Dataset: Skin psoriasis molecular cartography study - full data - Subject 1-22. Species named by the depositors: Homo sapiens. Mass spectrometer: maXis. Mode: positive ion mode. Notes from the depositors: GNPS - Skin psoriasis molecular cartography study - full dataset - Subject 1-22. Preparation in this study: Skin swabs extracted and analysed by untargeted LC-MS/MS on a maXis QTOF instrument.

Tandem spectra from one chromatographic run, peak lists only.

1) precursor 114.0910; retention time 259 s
| m/z | rel. int. |
|---|---|
| 79.054 | 176 |
| 114.091 | 999 |

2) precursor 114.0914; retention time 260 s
| m/z | rel. int. |
|---|---|
| 114.091 | 999 |

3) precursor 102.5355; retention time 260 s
| m/z | rel. int. |
|---|---|
| 79.018 | 878 |
| 88.024 | 756 |
| 97.025 | 999 |

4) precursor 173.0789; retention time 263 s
| m/z | rel. int. |
|---|---|
| 109.100 | 470 |
| 114.088 | 388 |
| 139.994 | 395 |
| 140.039 | 395 |
| 149.940 | 306 |
| 149.947 | 291 |
| 173.081 | 999 |

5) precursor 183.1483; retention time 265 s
| m/z | rel. int. |
|---|---|
| 96.974 | 345 |
| 107.026 | 536 |
| 108.978 | 345 |
| 111.116 | 426 |
| 121.104 | 433 |
| 125.056 | 419 |
| 138.053 | 397 |
| 138.127 | 323 |
| 141.956 | 360 |
| 149.136 | 323 |
| 156.135 | 404 |
| 159.972 | 330 |
| 165.073 | 375 |
| 183.146 | 999 |

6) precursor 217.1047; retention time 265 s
| m/z | rel. int. |
|---|---|
| 97.103 | 311 |
| 124.082 | 229 |
| 134.014 | 209 |
| 155.076 | 321 |
| 158.967 | 316 |
| 159.060 | 285 |
| 177.097 | 260 |
| 179.001 | 209 |
| 180.016 | 275 |
| 183.101 | 240 |
| 195.029 | 362 |
| 199.129 | 194 |
| 201.041 | 229 |
| 217.105 | 999 |

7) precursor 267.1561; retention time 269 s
| m/z | rel. int. |
|---|---|
| 105.079 | 284 |
| 118.978 | 324 |
| 135.080 | 311 |
| 149.094 | 351 |
| 164.055 | 457 |
| 202.102 | 351 |
| 209.083 | 331 |
| 213.126 | 258 |
| 223.182 | 278 |
| 233.236 | 476 |
| 249.146 | 298 |
| 249.168 | 258 |
| 249.203 | 331 |
| 267.159 | 999 |

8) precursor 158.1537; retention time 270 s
| m/z | rel. int. |
|---|---|
| 90.977 | 205 |
| 99.084 | 183 |
| 102.090 | 99 |
| 110.105 | 19 |
| 126.038 | 163 |
| 139.081 | 122 |
| 158.157 | 999 |

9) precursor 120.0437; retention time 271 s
| m/z | rel. int. |
|---|---|
| 84.961 | 999 |
| 102.970 | 465 |
| 103.041 | 577 |

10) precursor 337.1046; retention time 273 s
| m/z | rel. int. |
|---|---|
| 151.096 | 720 |
| 219.100 | 813 |
| 236.878 | 488 |
| 247.227 | 430 |
| 251.086 | 523 |
| 274.858 | 221 |
| 284.942 | 488 |
| 297.101 | 453 |
| 312.849 | 418 |
| 315.082 | 372 |
| 319.235 | 500 |
| 319.295 | 465 |
| 335.218 | 500 |
| 337.108 | 999 |

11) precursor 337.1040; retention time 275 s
| m/z | rel. int. |
|---|---|
| 123.081 | 168 |
| 159.012 | 159 |
| 162.995 | 109 |
| 207.004 | 133 |
| 219.901 | 141 |
| 226.943 | 183 |
| 239.234 | 103 |
| 277.094 | 150 |
| 279.120 | 139 |
| 280.866 | 130 |
| 319.228 | 124 |
| 319.281 | 106 |
| 335.178 | 127 |
| 337.108 | 999 |

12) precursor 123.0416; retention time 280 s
| m/z | rel. int. |
|---|---|
| 79.018 | 187 |
| 88.022 | 999 |
| 91.025 | 245 |
| 97.027 | 272 |
| 99.984 | 132 |
| 100.032 | 222 |
| 102.036 | 222 |
| 111.040 | 249 |
| 120.026 | 291 |
| 120.043 | 167 |

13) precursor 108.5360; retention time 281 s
| m/z | rel. int. |
|---|---|
| 86.009 | 379 |
| 89.508 | 533 |
| 97.513 | 146 |
| 98.512 | 999 |
| 98.530 | 539 |
| 99.664 | 197 |
| 99.821 | 131 |

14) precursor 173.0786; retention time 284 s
| m/z | rel. int. |
|---|---|
| 114.090 | 324 |
| 148.975 | 486 |
| 155.064 | 468 |
| 155.111 | 522 |
| 173.079 | 999 |

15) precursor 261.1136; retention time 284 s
| m/z | rel. int. |
|---|---|
| 125.027 | 651 |
| 158.964 | 709 |
| 162.065 | 478 |
| 202.872 | 550 |
| 203.025 | 666 |
| 204.000 | 608 |
| 213.153 | 999 |
| 220.931 | 724 |
| 243.229 | 811 |

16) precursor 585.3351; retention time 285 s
| m/z | rel. int. |
|---|---|
| 140.069 | 328 |
| 159.072 | 349 |
| 205.078 | 273 |
| 215.131 | 311 |
| 216.122 | 251 |
| 216.150 | 540 |
| 290.096 | 328 |
| 319.033 | 317 |
| 371.040 | 289 |
| 371.215 | 999 |
| 416.229 | 289 |
| 528.887 | 268 |
| 571.005 | 344 |
| 585.343 | 852 |

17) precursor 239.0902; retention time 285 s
| m/z | rel. int. |
|---|---|
| 95.082 | 180 |
| 97.975 | 54 |
| 97.990 | 135 |
| 137.093 | 441 |
| 163.074 | 459 |
| 222.118 | 441 |
| 239.086 | 999 |

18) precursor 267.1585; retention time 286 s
| m/z | rel. int. |
|---|---|
| 87.039 | 388 |
| 148.028 | 342 |
| 171.077 | 388 |
| 177.060 | 256 |
| 195.068 | 348 |
| 249.184 | 59 |
| 250.948 | 322 |
| 251.162 | 184 |
| 267.155 | 999 |

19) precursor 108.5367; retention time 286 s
| m/z | rel. int. |
|---|---|
| 98.424 | 345 |
| 98.512 | 999 |
| 98.528 | 407 |
| 106.520 | 522 |
| 107.003 | 380 |

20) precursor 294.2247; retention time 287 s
| m/z | rel. int. |
|---|---|
| 75.970 | 276 |
| 114.054 | 209 |
| 160.067 | 257 |
| 171.139 | 999 |
| 172.148 | 201 |
| 174.099 | 209 |
| 212.953 | 150 |
| 222.121 | 209 |
| 227.126 | 233 |
| 237.145 | 150 |
| 239.170 | 190 |
| 266.068 | 154 |
| 277.197 | 162 |
| 279.103 | 229 |

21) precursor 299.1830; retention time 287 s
| m/z | rel. int. |
|---|---|
| 176.933 | 175 |
| 225.037 | 146 |
| 227.078 | 71 |
| 239.090 | 107 |
| 280.220 | 149 |
| 283.070 | 208 |
| 283.133 | 120 |
| 283.163 | 84 |
| 299.184 | 999 |

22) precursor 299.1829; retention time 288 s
| m/z | rel. int. |
|---|---|
| 191.066 | 163 |
| 222.817 | 114 |
| 234.066 | 152 |
| 237.975 | 131 |
| 239.243 | 125 |
| 247.077 | 166 |
| 256.973 | 147 |
| 257.021 | 30 |
| 277.114 | 82 |
| 299.182 | 999 |

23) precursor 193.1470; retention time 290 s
| m/z | rel. int. |
|---|---|
| 83.072 | 999 |
| 84.060 | 519 |
| 89.063 | 639 |
| 115.111 | 456 |
| 122.110 | 496 |
| 132.983 | 296 |
| 133.973 | 408 |
| 134.934 | 392 |
| 135.941 | 416 |
| 139.151 | 96 |
| 142.081 | 431 |
| 169.990 | 376 |
| 175.088 | 639 |
| 176.986 | 480 |

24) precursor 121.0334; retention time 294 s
| m/z | rel. int. |
|---|---|
| 79.015 | 932 |
| 88.020 | 999 |
| 102.034 | 813 |
| 102.974 | 693 |
| 111.040 | 986 |
| 119.032 | 733 |
| 121.032 | 919 |

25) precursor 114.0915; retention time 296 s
| m/z | rel. int. |
|---|---|
| 96.077 | 64 |
| 114.090 | 999 |

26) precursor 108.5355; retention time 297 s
| m/z | rel. int. |
|---|---|
| 89.508 | 646 |
| 97.515 | 554 |
| 98.016 | 462 |
| 98.512 | 999 |
| 98.649 | 210 |

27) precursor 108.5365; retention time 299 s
| m/z | rel. int. |
|---|---|
| 87.002 | 282 |
| 87.618 | 64 |
| 88.252 | 154 |
| 89.507 | 372 |
| 96.007 | 739 |
| 97.515 | 723 |
| 98.513 | 999 |
| 101.657 | 250 |

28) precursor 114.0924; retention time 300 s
| m/z | rel. int. |
|---|---|
| 93.886 | 109 |
| 94.050 | 101 |
| 98.026 | 70 |
| 114.093 | 999 |

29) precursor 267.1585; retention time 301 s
| m/z | rel. int. |
|---|---|
| 85.101 | 290 |
| 117.088 | 999 |
| 163.071 | 724 |
| 195.193 | 767 |
| 249.147 | 652 |
| 251.140 | 753 |

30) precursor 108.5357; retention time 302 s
| m/z | rel. int. |
|---|---|
| 97.517 | 259 |
| 98.514 | 999 |
| 98.987 | 201 |
| 100.213 | 113 |

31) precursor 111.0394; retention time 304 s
| m/z | rel. int. |
|---|---|
| 79.015 | 842 |
| 91.027 | 785 |
| 99.017 | 999 |

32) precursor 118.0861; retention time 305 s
| m/z | rel. int. |
|---|---|
| 98.050 | 85 |
| 118.086 | 999 |

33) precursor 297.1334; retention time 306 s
| m/z | rel. int. |
|---|---|
| 80.947 | 397 |
| 85.033 | 315 |
| 90.975 | 257 |
| 103.085 | 356 |
| 105.070 | 310 |
| 133.064 | 999 |
| 134.067 | 555 |
| 159.113 | 321 |
| 196.983 | 286 |
| 244.080 | 386 |
| 262.094 | 362 |
| 279.113 | 321 |
| 281.140 | 310 |
| 297.133 | 590 |

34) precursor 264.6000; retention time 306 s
| m/z | rel. int. |
|---|---|
| 105.071 | 435 |
| 133.068 | 999 |
| 134.072 | 367 |
| 144.010 | 461 |
| 207.144 | 410 |
| 210.151 | 632 |
| 221.035 | 606 |
| 222.070 | 615 |
| 222.945 | 444 |
| 224.897 | 495 |
| 225.025 | 470 |
| 233.935 | 427 |
| 247.055 | 529 |
| 253.092 | 914 |

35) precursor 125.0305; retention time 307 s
| m/z | rel. int. |
|---|---|
| 108.046 | 999 |

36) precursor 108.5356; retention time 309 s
| m/z | rel. int. |
|---|---|
| 87.007 | 251 |
| 95.010 | 251 |
| 97.515 | 350 |
| 98.511 | 999 |
| 99.531 | 369 |

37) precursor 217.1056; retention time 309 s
| m/z | rel. int. |
|---|---|
| 80.944 | 256 |
| 194.971 | 398 |
| 200.954 | 265 |
| 201.117 | 433 |
| 212.040 | 460 |
| 217.108 | 999 |

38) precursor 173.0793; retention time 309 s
| m/z | rel. int. |
|---|---|
| 88.960 | 366 |
| 116.946 | 120 |
| 130.074 | 209 |
| 143.998 | 340 |
| 148.980 | 272 |
| 149.943 | 424 |
| 173.077 | 999 |

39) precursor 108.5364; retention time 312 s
| m/z | rel. int. |
|---|---|
| 89.941 | 309 |
| 97.516 | 803 |
| 98.511 | 999 |
| 107.015 | 363 |

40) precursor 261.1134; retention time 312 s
| m/z | rel. int. |
|---|---|
| 97.064 | 184 |
| 101.988 | 411 |
| 154.932 | 425 |
| 167.063 | 354 |
| 184.104 | 340 |
| 188.827 | 312 |
| 194.112 | 432 |
| 202.088 | 383 |
| 207.141 | 340 |
| 239.022 | 347 |
| 239.080 | 503 |
| 245.124 | 312 |
| 261.110 | 999 |

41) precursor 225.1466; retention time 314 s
| m/z | rel. int. |
|---|---|
| 90.973 | 818 |
| 113.969 | 999 |
| 123.085 | 846 |
| 131.003 | 472 |
| 151.109 | 693 |
| 153.090 | 693 |
| 158.977 | 513 |
| 161.969 | 763 |
| 172.057 | 541 |

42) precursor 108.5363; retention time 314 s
| m/z | rel. int. |
|---|---|
| 87.005 | 999 |
| 87.030 | 170 |
| 91.953 | 553 |
| 98.016 | 187 |
| 101.060 | 107 |

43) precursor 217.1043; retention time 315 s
| m/z | rel. int. |
|---|---|
| 121.065 | 270 |
| 183.105 | 285 |
| 193.124 | 135 |
| 200.078 | 200 |
| 217.106 | 999 |

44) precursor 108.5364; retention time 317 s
| m/z | rel. int. |
|---|---|
| 87.002 | 999 |
| 87.959 | 474 |
| 98.012 | 999 |

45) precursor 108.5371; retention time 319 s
| m/z | rel. int. |
|---|---|
| 87.004 | 735 |
| 91.951 | 643 |
| 96.005 | 138 |
| 105.018 | 999 |

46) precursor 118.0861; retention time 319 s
| m/z | rel. int. |
|---|---|
| 109.400 | 49 |
| 118.085 | 999 |

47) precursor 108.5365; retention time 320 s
| m/z | rel. int. |
|---|---|
| 78.498 | 250 |
| 87.006 | 309 |
| 89.008 | 290 |
| 97.509 | 234 |
| 98.016 | 258 |
| 98.513 | 999 |

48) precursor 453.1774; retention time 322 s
| m/z | rel. int. |
|---|---|
| 137.058 | 297 |
| 159.964 | 227 |
| 175.076 | 284 |
| 223.093 | 205 |
| 262.023 | 183 |
| 342.894 | 179 |
| 354.068 | 284 |
| 363.330 | 336 |
| 365.158 | 209 |
| 386.902 | 166 |
| 392.120 | 153 |
| 412.797 | 161 |
| 451.307 | 279 |
| 453.171 | 999 |

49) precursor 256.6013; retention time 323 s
| m/z | rel. int. |
|---|---|
| 89.057 | 279 |
| 107.087 | 274 |
| 135.080 | 428 |
| 156.043 | 279 |
| 162.045 | 265 |
| 164.083 | 349 |
| 168.996 | 325 |
| 178.055 | 739 |
| 202.778 | 372 |
| 207.010 | 256 |
| 236.088 | 307 |
| 245.093 | 999 |
| 246.118 | 260 |
| 254.126 | 362 |

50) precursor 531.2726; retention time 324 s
| m/z | rel. int. |
|---|---|
| 114.107 | 450 |
| 118.084 | 999 |
| 119.085 | 593 |
| 135.080 | 362 |
| 181.061 | 274 |
| 251.849 | 313 |
| 313.211 | 269 |
| 352.125 | 368 |
| 357.048 | 269 |
| 361.933 | 280 |
| 373.840 | 346 |
| 415.236 | 269 |
| 416.221 | 285 |
| 434.181 | 324 |

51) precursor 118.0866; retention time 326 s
| m/z | rel. int. |
|---|---|
| 99.952 | 468 |
| 118.086 | 999 |

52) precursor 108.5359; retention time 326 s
| m/z | rel. int. |
|---|---|
| 89.502 | 441 |
| 96.007 | 402 |
| 97.513 | 415 |
| 98.512 | 999 |
| 105.011 | 409 |
| 106.516 | 91 |

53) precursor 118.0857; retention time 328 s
| m/z | rel. int. |
|---|---|
| 104.068 | 193 |
| 118.087 | 999 |

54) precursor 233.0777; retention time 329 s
| m/z | rel. int. |
|---|---|
| 129.126 | 495 |
| 156.070 | 555 |
| 217.108 | 623 |
| 219.141 | 452 |
| 233.078 | 999 |

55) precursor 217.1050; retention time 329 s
| m/z | rel. int. |
|---|---|
| 165.991 | 849 |
| 173.088 | 666 |
| 183.097 | 983 |
| 198.952 | 999 |

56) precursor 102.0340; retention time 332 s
| m/z | rel. int. |
|---|---|
| 79.018 | 398 |
| 84.959 | 351 |
| 88.021 | 702 |
| 97.028 | 452 |
| 100.034 | 999 |

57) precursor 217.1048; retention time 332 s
| m/z | rel. int. |
|---|---|
| 92.901 | 288 |
| 149.002 | 447 |
| 151.936 | 398 |
| 159.971 | 67 |
| 160.989 | 319 |
| 176.075 | 159 |
| 179.002 | 306 |
| 181.122 | 294 |
| 181.851 | 37 |
| 194.996 | 257 |
| 217.107 | 999 |

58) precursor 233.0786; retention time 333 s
| m/z | rel. int. |
|---|---|
| 202.069 | 92 |
| 214.074 | 172 |
| 216.998 | 241 |
| 217.108 | 314 |
| 218.151 | 222 |
| 233.080 | 999 |

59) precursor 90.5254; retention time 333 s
| m/z | rel. int. |
|---|---|
| 79.018 | 606 |
| 88.021 | 999 |

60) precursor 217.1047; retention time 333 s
| m/z | rel. int. |
|---|---|
| 82.945 | 380 |
| 118.084 | 261 |
| 133.929 | 250 |
| 155.140 | 153 |
| 200.067 | 340 |
| 217.105 | 999 |

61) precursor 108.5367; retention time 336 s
| m/z | rel. int. |
|---|---|
| 95.014 | 610 |
| 97.518 | 517 |
| 98.511 | 999 |
| 99.171 | 203 |

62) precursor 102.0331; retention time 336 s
| m/z | rel. int. |
|---|---|
| 79.017 | 230 |
| 82.928 | 53 |
| 82.943 | 57 |
| 88.024 | 999 |
| 97.027 | 233 |

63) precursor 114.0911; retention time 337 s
| m/z | rel. int. |
|---|---|
| 82.538 | 147 |
| 114.092 | 999 |

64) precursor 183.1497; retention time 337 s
| m/z | rel. int. |
|---|---|
| 125.060 | 390 |
| 125.989 | 169 |
| 141.958 | 643 |
| 143.964 | 415 |
| 156.147 | 593 |
| 159.973 | 999 |
| 167.104 | 415 |
| 176.980 | 169 |
| 177.984 | 957 |
| 183.153 | 466 |

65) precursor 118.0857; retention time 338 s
| m/z | rel. int. |
|---|---|
| 86.531 | 359 |
| 118.087 | 999 |

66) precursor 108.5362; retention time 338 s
| m/z | rel. int. |
|---|---|
| 87.004 | 245 |
| 98.514 | 999 |
| 99.020 | 169 |
| 106.500 | 52 |

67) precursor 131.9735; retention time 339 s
| m/z | rel. int. |
|---|---|
| 97.015 | 408 |
| 98.997 | 450 |
| 105.068 | 647 |
| 111.040 | 999 |
| 112.020 | 886 |
| 113.962 | 732 |
| 114.105 | 816 |

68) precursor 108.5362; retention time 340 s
| m/z | rel. int. |
|---|---|
| 81.072 | 999 |
| 87.003 | 257 |
| 96.007 | 714 |
| 98.854 | 171 |

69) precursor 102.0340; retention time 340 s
| m/z | rel. int. |
|---|---|
| 79.020 | 458 |
| 85.117 | 112 |
| 88.024 | 385 |
| 97.027 | 999 |

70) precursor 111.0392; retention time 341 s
| m/z | rel. int. |
|---|---|
| 79.016 | 961 |
| 87.004 | 557 |
| 88.023 | 610 |
| 94.063 | 351 |
| 97.029 | 999 |
| 97.074 | 206 |
| 99.012 | 846 |
| 99.919 | 259 |
| 100.016 | 236 |
| 100.036 | 84 |
| 102.038 | 579 |
| 105.887 | 198 |
| 111.040 | 465 |

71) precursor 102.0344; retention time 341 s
| m/z | rel. int. |
|---|---|
| 79.020 | 206 |
| 80.013 | 213 |
| 88.022 | 999 |
| 91.869 | 122 |
| 97.027 | 206 |

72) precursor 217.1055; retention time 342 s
| m/z | rel. int. |
|---|---|
| 133.932 | 261 |
| 177.092 | 234 |
| 217.106 | 999 |

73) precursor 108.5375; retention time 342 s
| m/z | rel. int. |
|---|---|
| 96.007 | 999 |
| 97.513 | 405 |
| 98.014 | 413 |
| 98.511 | 948 |
| 105.015 | 297 |

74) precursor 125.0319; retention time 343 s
| m/z | rel. int. |
|---|---|
| 92.520 | 999 |
| 97.370 | 428 |
| 113.039 | 971 |

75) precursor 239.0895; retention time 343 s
| m/z | rel. int. |
|---|---|
| 113.054 | 551 |
| 151.109 | 999 |
| 163.074 | 413 |
| 196.980 | 637 |
| 205.092 | 947 |
| 225.162 | 344 |

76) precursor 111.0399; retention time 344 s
| m/z | rel. int. |
|---|---|
| 79.021 | 613 |
| 87.004 | 504 |
| 88.022 | 999 |
| 91.023 | 487 |
| 96.007 | 462 |
| 97.029 | 991 |
| 99.012 | 554 |
| 105.011 | 462 |

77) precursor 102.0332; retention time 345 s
| m/z | rel. int. |
|---|---|
| 79.016 | 441 |
| 88.022 | 999 |
| 97.029 | 367 |

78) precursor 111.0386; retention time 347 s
| m/z | rel. int. |
|---|---|
| 79.024 | 232 |
| 87.005 | 999 |
| 88.004 | 521 |
| 88.022 | 854 |
| 97.032 | 463 |
| 99.014 | 948 |
| 100.046 | 87 |
| 108.017 | 485 |
| 111.038 | 391 |

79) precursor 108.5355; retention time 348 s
| m/z | rel. int. |
|---|---|
| 87.006 | 509 |
| 90.943 | 329 |
| 96.007 | 416 |
| 97.515 | 391 |
| 98.512 | 999 |
| 99.537 | 422 |

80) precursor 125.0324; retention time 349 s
| m/z | rel. int. |
|---|---|
| 84.963 | 701 |
| 113.041 | 999 |
| 125.029 | 954 |

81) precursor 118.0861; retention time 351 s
| m/z | rel. int. |
|---|---|
| 97.034 | 169 |
| 118.086 | 999 |

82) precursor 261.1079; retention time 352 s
| m/z | rel. int. |
|---|---|
| 125.089 | 311 |
| 183.983 | 463 |
| 209.160 | 485 |
| 215.058 | 340 |
| 233.142 | 340 |
| 261.105 | 999 |

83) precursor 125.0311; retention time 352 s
| m/z | rel. int. |
|---|---|
| 124.035 | 418 |
| 124.086 | 999 |
| 125.036 | 899 |
| 125.060 | 390 |
| 125.081 | 445 |

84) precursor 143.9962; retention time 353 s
| m/z | rel. int. |
|---|---|
| 88.000 | 259 |
| 88.038 | 230 |
| 106.960 | 208 |
| 111.040 | 999 |
| 122.023 | 310 |
| 125.063 | 191 |

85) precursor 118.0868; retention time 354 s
| m/z | rel. int. |
|---|---|
| 115.041 | 142 |
| 118.086 | 999 |

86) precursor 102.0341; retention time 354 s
| m/z | rel. int. |
|---|---|
| 79.019 | 460 |
| 83.041 | 124 |
| 88.023 | 999 |
| 95.990 | 253 |
| 97.028 | 645 |

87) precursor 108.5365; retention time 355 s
| m/z | rel. int. |
|---|---|
| 87.004 | 464 |
| 87.509 | 178 |
| 90.945 | 208 |
| 98.016 | 363 |
| 98.511 | 999 |
| 99.482 | 166 |
| 102.205 | 131 |

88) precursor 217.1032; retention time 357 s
| m/z | rel. int. |
|---|---|
| 80.945 | 504 |
| 121.084 | 445 |
| 122.066 | 327 |
| 123.094 | 504 |
| 124.086 | 504 |
| 125.032 | 411 |
| 159.005 | 420 |
| 173.083 | 277 |
| 217.102 | 999 |

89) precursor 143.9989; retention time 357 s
| m/z | rel. int. |
|---|---|
| 88.023 | 739 |
| 91.026 | 545 |
| 111.042 | 999 |
| 122.022 | 700 |

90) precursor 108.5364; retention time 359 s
| m/z | rel. int. |
|---|---|
| 87.002 | 339 |
| 88.527 | 180 |
| 89.508 | 367 |
| 97.886 | 82 |
| 98.513 | 999 |
| 99.389 | 61 |
| 99.516 | 330 |
| 100.486 | 49 |
| 106.514 | 69 |

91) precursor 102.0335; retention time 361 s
| m/z | rel. int. |
|---|---|
| 84.956 | 487 |
| 87.998 | 495 |
| 88.020 | 695 |
| 90.020 | 235 |
| 97.030 | 999 |
